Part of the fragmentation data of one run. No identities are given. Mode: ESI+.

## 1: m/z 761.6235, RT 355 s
x=703.573 y=100
x=184.073 y=25
x=761.625 y=18

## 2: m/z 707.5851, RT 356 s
x=707.585 y=100
x=184.073 y=16
x=186.078 y=11
x=185.077 y=8
x=187.081 y=3
x=188.082 y=1
x=689.582 y=1

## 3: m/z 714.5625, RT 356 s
x=703.571 y=100
x=714.556 y=26
x=666.479 y=23
x=184.072 y=23
x=704.577 y=17
x=573.485 y=14
x=542.492 y=12
x=667.484 y=4
x=520.515 y=2

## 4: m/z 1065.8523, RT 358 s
x=703.571 y=100
x=725.553 y=71
x=1065.844 y=41
x=184.072 y=17
x=666.479 y=13
x=704.576 y=12
x=726.560 y=7
x=542.487 y=5

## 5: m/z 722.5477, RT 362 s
x=722.544 y=100
x=520.506 y=7
x=502.494 y=5
x=693.013 y=5
x=581.494 y=4
x=693.513 y=2
x=462.796 y=2
x=280.264 y=1
x=682.441 y=1
x=503.494 y=1
x=720.220 y=1
x=431.380 y=1
x=656.414 y=1
x=521.522 y=1
x=337.273 y=1
x=652.429 y=1
x=705.501 y=1
x=429.377 y=1

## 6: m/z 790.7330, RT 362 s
x=369.351 y=100
x=782.569 y=54
x=731.462 y=45
x=607.468 y=43
x=703.571 y=43
x=404.390 y=42
x=184.072 y=36
x=605.540 y=17
x=649.514 y=10
x=783.567 y=9
x=781.547 y=8
x=585.484 y=6
x=386.375 y=4
x=776.581 y=3
x=604.526 y=3
x=603.533 y=3
x=387.359 y=3

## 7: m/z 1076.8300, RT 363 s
x=725.556 y=100
x=1076.829 y=75
x=666.485 y=17
x=726.543 y=9
x=804.562 y=7
x=629.553 y=7
x=782.572 y=7
x=542.491 y=5
x=806.577 y=4
x=805.547 y=4
x=726.584 y=3
x=1059.716 y=2

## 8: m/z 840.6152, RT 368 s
x=782.567 y=100
x=840.617 y=25
x=184.073 y=11
x=655.557 y=2

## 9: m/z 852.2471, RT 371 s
x=852.248 y=100
x=794.571 y=94
x=184.074 y=23
x=357.069 y=19
x=355.069 y=16
x=372.099 y=12
x=817.200 y=12
x=371.103 y=11
x=373.100 y=10
x=356.070 y=10
x=447.113 y=9
x=793.520 y=9
x=807.576 y=8
x=429.094 y=8
x=282.053 y=6
x=430.087 y=5
x=505.104 y=5
x=341.014 y=5

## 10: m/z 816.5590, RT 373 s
x=807.570 y=100
x=808.574 y=97
x=806.567 y=49
x=184.073 y=47
x=809.579 y=42
x=631.555 y=32
x=729.592 y=10
x=758.562 y=10
x=804.549 y=9
x=630.550 y=8
x=185.075 y=5
x=629.543 y=5
x=733.561 y=4
x=769.468 y=2
x=633.484 y=2
x=645.490 y=2
x=810.584 y=2

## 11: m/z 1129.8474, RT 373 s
x=1129.856 y=100
x=732.539 y=63
x=726.550 y=61
x=806.552 y=58
x=829.552 y=58
x=828.528 y=37
x=727.545 y=37
x=727.573 y=37
x=725.562 y=37
x=733.532 y=32
x=728.572 y=27
x=727.600 y=26
x=828.570 y=19
x=807.544 y=19
x=729.584 y=18
x=184.073 y=14
x=579.533 y=13
x=736.569 y=9

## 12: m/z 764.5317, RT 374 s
x=623.500 y=100
x=579.532 y=88
x=764.526 y=64
x=184.073 y=4

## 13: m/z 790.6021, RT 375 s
x=732.552 y=100
x=184.073 y=30
x=649.520 y=14
x=605.549 y=8

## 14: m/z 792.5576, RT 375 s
x=792.562 y=100
x=734.559 y=18
x=184.074 y=12
x=623.499 y=10
x=705.588 y=5
x=733.476 y=4
x=609.487 y=2
x=185.077 y=2
x=651.521 y=2
x=755.530 y=2
x=607.555 y=2
x=733.556 y=2
x=756.536 y=1
x=778.546 y=1
x=761.587 y=1
x=186.075 y=1
x=606.546 y=1
x=758.561 y=1

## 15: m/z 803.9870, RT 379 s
x=783.569 y=100
x=782.562 y=98
x=745.475 y=97
x=621.482 y=90
x=184.073 y=50
x=784.574 y=47
x=599.500 y=9
x=758.569 y=6
x=185.076 y=5
x=146.982 y=4
x=579.535 y=3
x=313.275 y=2

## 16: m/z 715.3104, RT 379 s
x=184.073 y=100
x=614.172 y=20
x=279.290 y=10
x=574.487 y=9
x=185.086 y=5

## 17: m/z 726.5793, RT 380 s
x=708.573 y=100
x=726.581 y=71
x=546.520 y=40
x=264.270 y=20
x=262.252 y=18
x=528.519 y=14
x=564.532 y=11
x=611.531 y=5
x=667.481 y=5
x=543.494 y=4
x=530.533 y=4
x=516.510 y=3
x=236.239 y=2
x=282.273 y=2

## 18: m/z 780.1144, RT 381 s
x=759.569 y=100
x=758.565 y=63
x=760.572 y=56
x=184.073 y=45
x=721.476 y=19
x=597.483 y=14
x=185.076 y=6
x=761.577 y=3
x=575.500 y=3

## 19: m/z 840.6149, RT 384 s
x=655.562 y=100
x=782.567 y=94
x=184.073 y=14

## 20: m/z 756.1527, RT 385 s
x=184.072 y=100
x=753.550 y=14
x=124.998 y=4
x=185.075 y=4
x=599.502 y=4
x=754.135 y=3
x=753.598 y=3
x=731.591 y=2
x=721.475 y=2

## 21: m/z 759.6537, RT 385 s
x=184.072 y=100
x=185.074 y=39
x=757.142 y=17
x=124.999 y=11
x=184.961 y=6
x=86.098 y=5
x=184.855 y=5
x=497.341 y=5
x=496.337 y=3
x=576.503 y=3
x=503.330 y=2

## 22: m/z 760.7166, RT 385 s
x=184.072 y=100
x=185.075 y=58
x=186.077 y=34
x=758.143 y=9
x=125.000 y=7
x=86.098 y=3
x=497.340 y=2

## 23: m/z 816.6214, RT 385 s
x=758.565 y=100
x=184.073 y=15
x=631.562 y=5
x=808.581 y=3

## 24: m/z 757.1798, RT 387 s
x=184.073 y=100
x=185.076 y=7
x=754.538 y=5
x=732.551 y=3
x=734.574 y=3
x=755.528 y=3
x=739.601 y=2
x=478.327 y=2
x=722.470 y=2
x=755.498 y=2
x=458.230 y=2
x=733.550 y=2
x=575.503 y=2

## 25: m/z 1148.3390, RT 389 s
x=780.545 y=100
x=758.564 y=74
x=1148.334 y=39
x=781.549 y=9
x=721.472 y=9
x=184.072 y=7
x=759.569 y=6
x=597.481 y=6
x=784.584 y=2

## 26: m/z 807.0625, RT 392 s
x=184.073 y=100
x=623.501 y=45
x=747.491 y=38
x=748.495 y=26
x=624.503 y=18
x=784.583 y=16
x=807.059 y=13
x=601.516 y=12
x=785.590 y=6
x=146.983 y=6
x=602.516 y=5
x=787.597 y=5
x=185.074 y=4
x=124.999 y=4
x=786.588 y=4
x=804.549 y=3
x=805.550 y=3
x=785.557 y=3

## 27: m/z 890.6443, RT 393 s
x=890.654 y=100
x=872.643 y=83
x=548.539 y=73
x=832.584 y=19
x=759.565 y=16
x=566.545 y=14
x=236.236 y=14
x=264.269 y=11
x=530.524 y=10
x=808.565 y=6
x=184.072 y=5
x=710.588 y=3
x=830.518 y=3
x=808.601 y=3
x=786.474 y=3
x=830.558 y=2
x=749.506 y=2
x=791.580 y=2

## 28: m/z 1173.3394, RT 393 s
x=1173.336 y=100
x=780.548 y=60
x=758.574 y=54
x=806.571 y=37
x=804.547 y=23
x=781.548 y=20
x=782.561 y=16
x=830.566 y=15
x=784.568 y=13
x=184.074 y=12
x=785.588 y=11
x=784.609 y=10
x=759.554 y=9
x=808.564 y=8
x=746.572 y=7
x=759.577 y=7
x=807.549 y=7
x=808.592 y=7

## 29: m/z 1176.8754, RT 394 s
x=784.582 y=100
x=785.586 y=54
x=184.073 y=10
x=786.586 y=9
x=809.588 y=8
x=759.565 y=7
x=808.586 y=7
x=758.572 y=6
x=760.573 y=4
x=783.570 y=4
x=810.594 y=3
x=806.568 y=3
x=782.568 y=3
x=787.583 y=2
x=429.379 y=2
x=758.543 y=2

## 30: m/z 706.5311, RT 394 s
x=706.538 y=100
x=184.073 y=37
x=185.076 y=3
x=186.077 y=2
x=565.502 y=2
x=688.575 y=1
x=565.521 y=1
x=523.456 y=1
x=124.999 y=1

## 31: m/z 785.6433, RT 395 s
x=184.072 y=100
x=185.074 y=44
x=783.073 y=13
x=125.000 y=9
x=86.098 y=3
x=523.356 y=2

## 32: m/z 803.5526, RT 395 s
x=803.561 y=100
x=184.072 y=10
x=502.334 y=8
x=504.336 y=6
x=503.321 y=4
x=785.599 y=4
x=782.568 y=4
x=743.581 y=4
x=784.562 y=3
x=662.425 y=3
x=601.542 y=3
x=478.327 y=3
x=502.314 y=3
x=784.594 y=3
x=528.354 y=3
x=662.442 y=3
x=528.331 y=2
x=716.574 y=2

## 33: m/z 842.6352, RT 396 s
x=784.583 y=100
x=842.635 y=23
x=184.073 y=11

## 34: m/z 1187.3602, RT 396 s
x=806.562 y=100
x=784.583 y=71
x=1187.350 y=41
x=785.580 y=12
x=807.573 y=10
x=808.583 y=8
x=184.074 y=8
x=747.498 y=7
x=782.561 y=6
x=831.573 y=4
x=781.556 y=4
x=772.581 y=3
x=780.552 y=3
x=786.594 y=3
x=809.589 y=2
x=623.498 y=2
x=758.578 y=2
x=601.525 y=2

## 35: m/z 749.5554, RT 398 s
x=386.276 y=100
x=385.273 y=75
x=608.508 y=45
x=364.260 y=45
x=365.263 y=34
x=509.284 y=8
x=731.517 y=7
x=508.279 y=4
x=279.268 y=3
x=266.284 y=3
x=607.505 y=3
x=280.272 y=3
x=184.073 y=3
x=267.286 y=2

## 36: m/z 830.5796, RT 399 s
x=771.490 y=100
x=647.497 y=82
x=772.583 y=38
x=184.073 y=9
x=625.515 y=7
x=785.590 y=4

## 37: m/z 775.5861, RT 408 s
x=386.276 y=100
x=385.272 y=85
x=184.073 y=76
x=390.275 y=49
x=634.522 y=49
x=391.280 y=47
x=760.583 y=36
x=768.588 y=21
x=185.076 y=21
x=761.589 y=19
x=772.581 y=18
x=773.584 y=15
x=186.078 y=15
x=756.551 y=12
x=757.532 y=10
x=509.283 y=8
x=731.500 y=7
x=734.565 y=7

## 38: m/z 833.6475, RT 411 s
x=833.645 y=100
x=760.583 y=40
x=184.072 y=34
x=774.514 y=7
x=650.518 y=6
x=466.269 y=3
x=734.565 y=2
x=773.502 y=2
x=649.512 y=1
x=810.607 y=1
x=733.618 y=1
x=746.566 y=1
x=774.546 y=1
x=734.547 y=1
x=830.933 y=1
x=732.549 y=1
x=774.571 y=1

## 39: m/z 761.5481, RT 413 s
x=184.073 y=100
x=185.075 y=44
x=759.152 y=13
x=125.000 y=10
x=86.098 y=4
x=497.340 y=3
x=496.338 y=3
x=578.518 y=2

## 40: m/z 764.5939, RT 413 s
x=764.592 y=100
x=579.533 y=11
x=184.073 y=10
x=186.077 y=5
x=185.075 y=5
x=623.535 y=3
x=187.080 y=1
x=386.275 y=1
x=762.143 y=1
x=387.280 y=1
x=761.586 y=1

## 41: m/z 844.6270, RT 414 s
x=844.615 y=100
x=761.587 y=33
x=184.073 y=18
x=786.594 y=12
x=760.586 y=4
x=659.597 y=3
x=836.605 y=3
x=835.599 y=3
x=834.605 y=2
x=837.620 y=1
x=185.076 y=1
x=744.578 y=1

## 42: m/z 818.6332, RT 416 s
x=760.582 y=100
x=184.073 y=34
x=810.597 y=7
x=633.579 y=6
x=677.548 y=3

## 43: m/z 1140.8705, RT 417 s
x=760.580 y=100
x=761.595 y=36
x=761.564 y=21
x=786.621 y=7
x=1140.864 y=6
x=834.577 y=6
x=810.606 y=6
x=184.069 y=5
x=787.602 y=5
x=834.608 y=5
x=760.685 y=4
x=759.570 y=3
x=758.571 y=3

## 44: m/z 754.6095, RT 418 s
x=613.543 y=100
x=736.606 y=64
x=574.556 y=29
x=612.542 y=11
x=262.251 y=10
x=611.538 y=9
x=556.540 y=8
x=264.270 y=6
x=364.291 y=6
x=592.562 y=5
x=236.237 y=4
x=695.502 y=4
x=639.579 y=4
x=737.573 y=4
x=363.290 y=3
x=369.354 y=3
x=391.277 y=3
x=184.071 y=3

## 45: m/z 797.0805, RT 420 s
x=786.599 y=100
x=184.073 y=80
x=788.603 y=71
x=787.600 y=51
x=789.603 y=49
x=782.564 y=13
x=790.614 y=12
x=185.076 y=12
x=760.582 y=9
x=749.504 y=9
x=625.520 y=8
x=783.559 y=5
x=186.079 y=5
x=655.545 y=4
x=656.558 y=4
x=761.580 y=4
x=649.515 y=3
x=784.587 y=3

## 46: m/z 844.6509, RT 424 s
x=786.598 y=100
x=844.639 y=27
x=184.073 y=12

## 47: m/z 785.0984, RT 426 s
x=184.073 y=100
x=782.566 y=9
x=783.566 y=8
x=760.579 y=7
x=185.076 y=7
x=761.581 y=7
x=124.999 y=3

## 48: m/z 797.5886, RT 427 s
x=184.073 y=100
x=786.598 y=98
x=749.505 y=15
x=787.603 y=13
x=625.513 y=10
x=185.076 y=8
x=603.533 y=3
x=789.608 y=3
x=788.596 y=3

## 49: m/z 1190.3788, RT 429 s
x=808.579 y=100
x=786.594 y=82
x=1190.379 y=43
x=809.585 y=10
x=749.513 y=10
x=787.608 y=7
x=184.072 y=7
x=625.515 y=4
x=832.577 y=2

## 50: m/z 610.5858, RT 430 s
x=610.584 y=100
x=575.493 y=40
x=59.063 y=16
x=369.350 y=15
x=593.502 y=15
x=313.271 y=7
x=312.260 y=7
x=338.274 y=6
x=337.273 y=5
x=314.276 y=5
x=339.283 y=4
x=311.252 y=3
x=315.281 y=3
x=336.263 y=2
x=283.260 y=2
x=534.520 y=2
x=534.542 y=2
x=264.271 y=2

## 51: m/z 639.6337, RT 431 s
x=639.637 y=100
x=534.520 y=38
x=88.113 y=30
x=622.316 y=17
x=264.267 y=15
x=552.532 y=11
x=510.190 y=8
x=622.290 y=5
x=566.264 y=5
x=454.124 y=4
x=516.493 y=3
x=509.204 y=2
x=398.065 y=2
x=369.361 y=2
x=604.506 y=2
x=552.554 y=2
x=284.302 y=2
x=299.303 y=1

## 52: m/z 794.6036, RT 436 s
x=794.598 y=100
x=653.548 y=22
x=184.074 y=21
x=526.327 y=1

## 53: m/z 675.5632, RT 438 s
x=184.073 y=100
x=59.063 y=65
x=616.168 y=29
x=615.175 y=21
x=534.513 y=10
x=534.536 y=10
x=616.189 y=7
x=125.004 y=3

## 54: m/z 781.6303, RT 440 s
x=722.545 y=100
x=598.552 y=52
x=640.575 y=22
x=389.294 y=6
x=388.290 y=4
x=184.074 y=2

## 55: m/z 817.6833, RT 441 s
x=759.636 y=100
x=184.073 y=45
x=758.517 y=14
x=759.571 y=12
x=813.613 y=3
x=757.524 y=3
x=185.075 y=2

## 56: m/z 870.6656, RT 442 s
x=812.614 y=100
x=870.659 y=31
x=184.073 y=10

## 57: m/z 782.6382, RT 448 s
x=764.634 y=100
x=184.073 y=60
x=602.584 y=49
x=641.578 y=32
x=262.253 y=17
x=584.576 y=12
x=723.544 y=11
x=264.267 y=8
x=723.489 y=6
x=599.551 y=5
x=572.568 y=5
x=620.592 y=4
x=599.498 y=4
x=640.576 y=4
x=586.594 y=3

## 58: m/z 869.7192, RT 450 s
x=811.664 y=100
x=184.072 y=16
x=869.720 y=14

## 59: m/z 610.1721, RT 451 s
x=575.502 y=100
x=339.289 y=43
x=311.258 y=39
x=313.274 y=28
x=337.274 y=22
x=355.069 y=18
x=593.514 y=10
x=281.051 y=4
x=221.084 y=3
x=266.998 y=3

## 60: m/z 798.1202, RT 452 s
x=184.073 y=100
x=788.614 y=49
x=789.618 y=34
x=784.580 y=28
x=785.653 y=19
x=762.599 y=19
x=790.621 y=18
x=185.076 y=13
x=785.590 y=9
x=748.559 y=7
x=774.573 y=5
x=786.597 y=5
x=624.566 y=4
x=751.522 y=4
x=725.507 y=4
x=650.580 y=3
x=124.999 y=3
x=627.528 y=3

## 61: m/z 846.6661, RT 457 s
x=788.613 y=100
x=184.073 y=12

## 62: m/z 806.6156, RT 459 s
x=184.073 y=100
x=747.487 y=20
x=623.501 y=12
x=665.587 y=11
x=185.077 y=6
x=417.335 y=5
x=748.611 y=5
x=762.605 y=4
x=143.153 y=4
x=363.290 y=3

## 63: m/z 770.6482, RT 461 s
x=752.635 y=100
x=184.073 y=61
x=590.586 y=42
x=572.572 y=14
x=236.236 y=12
x=629.549 y=9
x=250.254 y=6
x=574.589 y=3
x=608.580 y=3
x=608.603 y=3
x=711.509 y=2
x=185.077 y=2

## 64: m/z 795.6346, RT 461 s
x=795.628 y=100
x=736.558 y=24
x=612.568 y=12
x=184.073 y=2

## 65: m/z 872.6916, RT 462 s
x=814.630 y=100
x=184.073 y=15

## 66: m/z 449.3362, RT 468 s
x=449.339 y=100
x=59.063 y=75
x=419.310 y=53
x=410.304 y=12
x=350.339 y=7
x=262.252 y=6
x=419.810 y=6
x=162.944 y=5
x=410.804 y=3
x=410.289 y=3
x=222.017 y=3
x=366.205 y=2

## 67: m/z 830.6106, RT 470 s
x=772.616 y=100
x=184.072 y=86
x=385.273 y=53
x=689.580 y=25
x=446.334 y=24
x=771.492 y=19
x=647.505 y=14
x=824.673 y=10
x=787.558 y=9
x=446.353 y=9
x=812.678 y=8
x=813.610 y=8
x=813.672 y=8
x=795.647 y=8
x=668.635 y=8
x=770.519 y=7
x=185.075 y=7
x=825.680 y=6

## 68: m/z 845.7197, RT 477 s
x=787.665 y=100
x=845.716 y=18
x=184.073 y=17
x=787.589 y=4

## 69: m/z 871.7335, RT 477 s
x=813.681 y=100
x=184.073 y=15
x=871.734 y=14

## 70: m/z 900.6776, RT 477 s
x=900.679 y=100
x=813.680 y=86
x=184.073 y=18
x=883.691 y=4
x=842.655 y=3
x=602.355 y=2
x=795.663 y=2

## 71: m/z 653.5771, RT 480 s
x=356.287 y=100
x=355.283 y=95
x=576.505 y=86
x=380.286 y=59
x=59.064 y=55
x=379.284 y=41
x=436.348 y=12
x=576.561 y=9
x=381.296 y=7
x=435.340 y=7
x=520.451 y=6
x=354.267 y=6
x=408.317 y=5
x=635.620 y=5
x=575.492 y=5
x=548.469 y=5
x=263.234 y=4
x=264.246 y=4

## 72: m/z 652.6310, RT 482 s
x=355.284 y=100
x=379.285 y=51
x=652.626 y=44
x=575.504 y=44
x=411.349 y=17
x=435.346 y=11
x=381.300 y=9
x=465.396 y=6
x=353.266 y=6
x=463.380 y=5
x=59.063 y=4
x=239.237 y=4
x=407.316 y=4
x=263.242 y=3
x=491.413 y=3
x=635.521 y=3
x=617.612 y=2
x=519.451 y=2

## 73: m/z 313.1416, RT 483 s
x=149.024 y=100
x=91.055 y=59
x=205.087 y=31
x=212.156 y=13
x=212.097 y=5
x=296.218 y=3
x=239.072 y=3
x=121.032 y=3
x=296.143 y=2
x=296.194 y=2

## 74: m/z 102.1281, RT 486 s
x=102.129 y=100
x=60.048 y=60
x=60.084 y=18
x=58.069 y=15
x=74.099 y=13
x=72.083 y=3

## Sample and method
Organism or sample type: Homo sapiens
Sample: clinical group: control (non-SIDS death); method: positive mode; material: postmortem serum
Study: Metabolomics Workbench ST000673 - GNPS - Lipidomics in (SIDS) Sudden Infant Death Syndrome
